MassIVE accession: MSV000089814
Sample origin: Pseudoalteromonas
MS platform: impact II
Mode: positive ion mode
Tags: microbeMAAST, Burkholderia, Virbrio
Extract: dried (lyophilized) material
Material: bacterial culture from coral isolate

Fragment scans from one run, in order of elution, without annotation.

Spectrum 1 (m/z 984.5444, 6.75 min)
M/Z RA
984.546 100
970.530 3

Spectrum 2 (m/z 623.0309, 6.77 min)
M/Z RA
623.031 100
540.006 75
393.970 42
477.989 40
475.993 30
558.018 29
331.954 27
413.975 26
455.987 26
415.972 25
351.959 20
289.945 15
311.948 12
125.991 12
353.957 11
352.946 11
395.965 10
287.947 10
541.013 10
291.939 9
373.965 9
269.936 9
290.930 8
245.937 8
329.956 8
333.950 7
248.979 7
457.985 7

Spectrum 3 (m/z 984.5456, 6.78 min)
M/Z RA
984.545 100
970.529 2

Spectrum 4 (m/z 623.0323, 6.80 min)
M/Z RA
623.030 100
540.007 78
477.990 40
393.970 40
475.993 33
455.988 30
331.954 29
558.014 29
413.976 24
289.943 21
415.974 21
351.960 21
291.939 12
353.954 11
290.926 11
125.992 11
395.967 10
269.937 10
274.933 10
373.965 9
541.009 9
457.984 9
287.948 8
311.950 8
329.957 7
267.940 7
245.938 7
309.953 6

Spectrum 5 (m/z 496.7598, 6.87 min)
M/Z RA
496.759 100
336.832 13
142.159 7
337.165 7
494.773 5
112.087 5
86.097 4
70.066 3

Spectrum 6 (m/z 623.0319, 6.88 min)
M/Z RA
623.031 100
540.005 67
477.989 41
475.993 31
393.972 31
455.988 30
558.018 26
413.978 23
331.954 22
415.973 18
351.961 15
289.943 12
269.936 10
287.948 10
125.992 9
541.008 8
353.957 8
291.939 8
457.985 8
333.952 7
391.975 7
274.933 7
395.965 6
267.940 6
309.952 6

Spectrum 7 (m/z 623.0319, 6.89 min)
M/Z RA
623.030 100
540.006 64
477.989 34
393.970 32
331.954 26
413.977 25
475.995 24
558.018 24
455.986 24
415.972 19
351.960 17
289.944 16
269.936 11
291.940 10
457.986 10
329.958 9
311.948 9
125.991 9
290.927 8
541.010 8
287.946 8
333.948 8
309.951 6
248.980 6

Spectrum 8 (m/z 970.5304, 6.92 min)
M/Z RA
970.531 100
953.507 1
897.514 1
954.509 1
898.518 1
925.506 1

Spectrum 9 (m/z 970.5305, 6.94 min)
M/Z RA
970.530 100
953.505 2
897.515 1
954.507 1
925.510 1
898.518 1
926.510 1

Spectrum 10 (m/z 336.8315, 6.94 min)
M/Z RA
336.831 100
322.159 7
331.156 7
142.158 5

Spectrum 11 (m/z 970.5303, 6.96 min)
M/Z RA
970.530 100
953.505 2
897.513 1
954.510 1
925.507 1
898.523 1
926.507 1

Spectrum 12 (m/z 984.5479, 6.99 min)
M/Z RA
984.546 100
967.522 2
970.531 2
982.529 1

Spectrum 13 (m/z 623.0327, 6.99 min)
M/Z RA
623.031 100
540.005 73
477.990 43
393.971 43
331.954 32
475.994 30
455.987 29
558.018 29
413.977 28
289.943 24
351.959 23
415.971 20
269.937 15
541.011 12
333.952 11
291.938 10
290.927 10
457.983 10
287.949 9
125.992 9
274.933 9
395.968 8
353.956 8
329.958 8
248.979 7
247.932 6
245.937 6
267.941 6

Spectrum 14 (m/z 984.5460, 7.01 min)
M/Z RA
984.546 100
970.531 2
967.520 1
982.530 1

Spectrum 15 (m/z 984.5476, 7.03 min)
M/Z RA
984.545 100
967.523 1
982.536 1
970.528 1
911.529 1

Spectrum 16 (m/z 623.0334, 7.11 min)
M/Z RA
623.031 100
540.006 75
477.989 48
393.970 40
475.994 34
455.986 34
558.018 32
413.976 28
331.954 21
289.944 19
415.973 19
291.938 16
351.959 14
125.991 14
269.938 13
541.011 11
290.928 11
287.948 10
373.963 10
329.960 9
457.984 8
311.948 8
333.948 7
395.969 7
274.932 7

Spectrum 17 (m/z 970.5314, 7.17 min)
M/Z RA
970.530 100
953.506 2
897.514 1
954.506 1
925.506 1
898.517 1
926.507 1

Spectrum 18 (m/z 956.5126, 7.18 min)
M/Z RA
956.514 100
954.532 5

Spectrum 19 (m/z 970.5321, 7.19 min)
M/Z RA
970.531 100
953.507 2
897.514 1
954.509 1
925.511 1
898.518 1
926.508 1

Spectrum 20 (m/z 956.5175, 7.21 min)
M/Z RA
956.515 100
954.533 4

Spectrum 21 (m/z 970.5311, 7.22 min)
M/Z RA
970.531 100
953.507 2
897.514 1
954.509 1
925.511 1
898.523 1
926.511 1

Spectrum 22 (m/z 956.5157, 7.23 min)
M/Z RA
956.515 100
954.537 4
939.489 2

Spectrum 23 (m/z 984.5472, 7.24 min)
M/Z RA
984.545 100
967.519 2
982.529 1
970.528 1
911.531 1
968.522 1
912.534 1
966.535 1

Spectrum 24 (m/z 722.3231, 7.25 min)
M/Z RA
722.321 100
230.059 53
184.054 23
142.043 16
183.077 8
188.049 8
277.158 7
212.050 5

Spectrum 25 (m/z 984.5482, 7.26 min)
M/Z RA
984.546 100
967.520 1
911.529 1
982.529 1
970.528 1
968.529 1
912.536 1
939.527 1
940.523 1

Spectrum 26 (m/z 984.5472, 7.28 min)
M/Z RA
984.546 100
967.522 2
911.532 1
970.533 1
982.531 1
968.522 1
939.525 1

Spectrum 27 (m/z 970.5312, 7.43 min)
M/Z RA
970.531 100
953.505 2
897.515 1
925.510 1
954.508 1
898.519 1
926.508 1

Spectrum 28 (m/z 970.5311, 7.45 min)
M/Z RA
970.531 100
953.506 2
897.514 2
954.508 1
898.519 1
925.509 1
926.511 1
952.521 1
936.485 1

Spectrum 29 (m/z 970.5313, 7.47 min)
M/Z RA
970.531 100
953.506 2
897.515 2
954.509 1
925.511 1
898.520 1
926.510 1

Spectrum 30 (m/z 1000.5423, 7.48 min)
M/Z RA
1000.540 100
998.549 2

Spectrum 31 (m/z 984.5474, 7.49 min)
M/Z RA
984.546 100
967.520 2
911.531 1
982.530 1
968.520 1
939.526 1
912.531 1

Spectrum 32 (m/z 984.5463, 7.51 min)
M/Z RA
984.547 100
967.521 2
911.530 1
982.529 1
968.523 1
912.532 1
939.523 1
940.530 1
970.531 1

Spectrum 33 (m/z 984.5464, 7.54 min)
M/Z RA
984.546 100
967.522 2
911.531 2
968.522 1
912.537 1
982.533 1
939.525 1
970.528 1

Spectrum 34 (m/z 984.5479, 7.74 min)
M/Z RA
984.547 100
967.524 2
911.530 1
968.525 1
982.529 1
939.527 1
912.534 1
940.526 1
966.537 1
112.087 1

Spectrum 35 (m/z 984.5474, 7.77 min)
M/Z RA
984.547 100
967.521 2
911.531 1
968.525 1
982.531 1
939.527 1
912.538 1
940.524 1

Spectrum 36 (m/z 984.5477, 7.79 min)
M/Z RA
984.546 100
967.522 2
911.530 1
968.523 1
939.525 1
982.528 1
912.532 1
940.525 1
966.533 1

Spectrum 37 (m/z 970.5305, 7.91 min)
M/Z RA
970.534 100
953.508 2
897.516 2
954.509 1
898.521 1
925.510 1
926.510 1
952.523 1
936.483 1

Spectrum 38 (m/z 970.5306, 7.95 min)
M/Z RA
970.532 100
953.505 2
897.514 2
954.509 1
925.510 1
898.518 1
926.509 1
952.519 1

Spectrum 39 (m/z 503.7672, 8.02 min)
M/Z RA
503.768 100
341.837 13
156.174 10
501.782 7
342.174 5
112.086 4

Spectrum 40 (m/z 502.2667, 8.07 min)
M/Z RA
156.175 100
341.838 98
492.777 57
493.277 41
342.172 41
500.283 24
112.088 23
86.097 21

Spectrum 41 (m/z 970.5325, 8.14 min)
M/Z RA
970.531 100
968.555 4
953.510 2
897.513 1
925.512 1

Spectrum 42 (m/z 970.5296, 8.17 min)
M/Z RA
970.530 100
968.550 6
953.502 2
897.515 1
954.507 1

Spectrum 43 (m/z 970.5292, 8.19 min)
M/Z RA
970.530 100
968.551 7
953.502 2
897.514 1
112.087 1

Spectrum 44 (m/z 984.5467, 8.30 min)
M/Z RA
984.550 100
967.525 3
911.533 3
968.527 2
939.529 1
912.538 1
940.529 1
966.540 1
950.503 1
956.555 1
949.512 1
942.529 1

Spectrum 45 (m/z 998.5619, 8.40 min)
M/Z RA
998.561 100
996.546 52
984.545 5
985.551 3

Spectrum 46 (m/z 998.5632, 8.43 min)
M/Z RA
998.561 100
996.544 47
984.548 6
985.546 3

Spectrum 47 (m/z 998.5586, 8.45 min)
M/Z RA
998.563 100
996.547 40
984.546 5
985.550 3

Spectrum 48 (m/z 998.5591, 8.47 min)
M/Z RA
998.561 100
996.546 35
984.544 4
985.549 2

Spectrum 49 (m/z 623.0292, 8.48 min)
M/Z RA
623.032 100
540.005 85
455.990 44
477.989 43
393.970 38
413.976 32
289.943 29
558.019 29
351.961 26
415.970 25
331.953 23

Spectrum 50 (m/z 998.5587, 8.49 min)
M/Z RA
998.561 100
996.545 30
984.547 4
985.548 2

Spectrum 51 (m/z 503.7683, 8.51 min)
M/Z RA
503.768 100
341.837 22
342.171 10
156.175 7
112.087 4
